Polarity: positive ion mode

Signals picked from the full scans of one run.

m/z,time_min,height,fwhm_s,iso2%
675.664,16.58,2.0e1,9,-
506.474,16.58,1.9e1,4,-
484.494,16.58,1.6e1,6,-
605.888,16.58,1.5e1,4,-
610.621,16.59,5.3e1,5,-
674.642,16.59,3.9e1,4,-
638.646,16.59,3.8e1,5,-
567.566,16.59,3.8e1,17,-
549.513,16.59,3.1e1,3,-
520.478,16.59,2.3e1,6,-
523.486,16.59,2.3e1,5,-
508.934,16.59,1.3e1,6,-
567.343,16.59,1.0e1,5,-
588.544,16.60,3.9e1,13,-
510.502,16.60,3.6e1,5,-
546.507,16.60,2.5e1,6,-
539.527,16.60,2.4e1,4,-
559.493,16.60,1.8e1,4,-
469.929,16.60,1.7e1,7,-
632.607,16.61,5.3e1,3,-
146.979,16.61,3.2e1,8,-
615.537,16.61,2.7e1,5,-
529.408,16.61,2.6e1,3,-
498.492,16.61,2.5e1,5,-
112.086,16.61,1.2e1,4,-
713.674,16.61,1.0e1,5,-
660.632,16.62,5.1e1,18,-
577.541,16.62,3.9e1,11,-
609.610,16.62,3.6e1,6,-
706.720,16.62,3.3e1,5,-
304.965,16.62,2.0e1,4,-
338.341,16.62,1.9e1,6,-
554.432,16.62,1.0e1,7,-
638.652,16.63,4.5e1,8,-
637.646,16.63,2.7e1,7,-
549.504,16.63,2.5e1,3,-
430.915,16.63,2.5e1,7,-
527.533,16.63,1.3e1,5,-
468.458,16.63,1.2e1,4,-
516.448,16.63,1.1e1,3,-
589.544,16.63,3.1e1,4,-
508.479,16.63,2.6e1,9,-
537.519,16.63,2.3e1,8,-
570.600,16.63,1.9e1,3,-
564.553,16.64,5.0e1,7,-
664.660,16.64,4.5e1,4,-
688.671,16.64,3.3e1,13,-
633.607,16.64,3.2e1,5,-
261.141,16.64,2.3e1,4,-
734.755,16.64,1.6e1,8,-
711.674,16.64,1.4e1,4,-
691.444,16.64,1.0e1,3,-
167.033,16.65,4.2e1,3,-
436.340,16.65,4.1e1,4,-
730.713,16.65,3.1e1,7,-
611.635,16.65,2.7e1,12,-
102.087,16.65,2.4e1,6,-
555.566,16.65,2.4e1,6,-
714.689,16.65,2.3e1,6,-
422.324,16.65,1.3e1,5,-
185.118,16.65,1.2e1,6,-
146.984,16.66,3.0e1,2,-
633.596,16.66,2.9e1,5,-
520.263,16.66,2.3e1,5,-
257.135,16.66,1.8e1,9,-
625.547,16.66,1.6e1,6,-
105.954,16.66,1.2e1,7,-
662.647,16.67,5.1e1,5,-
565.546,16.67,3.7e1,9,-
567.555,16.67,3.6e1,4,-
672.641,16.67,3.6e1,6,-
665.670,16.67,3.2e1,3,-
586.529,16.67,2.9e1,3,-
698.664,16.67,1.9e1,4,-
559.373,16.67,1.5e1,7,-
136.022,16.67,1.4e1,9,-
548.514,16.68,4.3e1,5,-
471.330,16.68,2.2e1,7,-
304.303,16.68,1.1e1,3,-
568.572,16.68,5.0e1,5,-
784.588,16.68,3.7e1,3,-
551.532,16.68,3.6e1,3,-
182.189,16.68,3.0e1,13,-
553.533,16.68,2.7e1,5,-
498.902,16.68,1.6e1,11,-
186.150,16.68,1.6e1,4,-
236.975,16.68,1.5e1,7,-
457.314,16.68,1.5e1,4,-
630.586,16.69,4.7e1,3,-
579.566,16.69,3.9e1,7,-
704.688,16.69,2.9e1,6,-
566.883,16.69,1.5e1,5,-
482.455,16.69,1.4e1,5,-
660.642,16.70,5.4e1,21,-
587.521,16.70,3.0e1,7,-
558.507,16.70,2.4e1,9,-
504.450,16.70,1.5e1,3,-
652.669,16.71,4.6e1,9,-
647.623,16.71,3.9e1,8,-
581.583,16.71,3.9e1,7,-
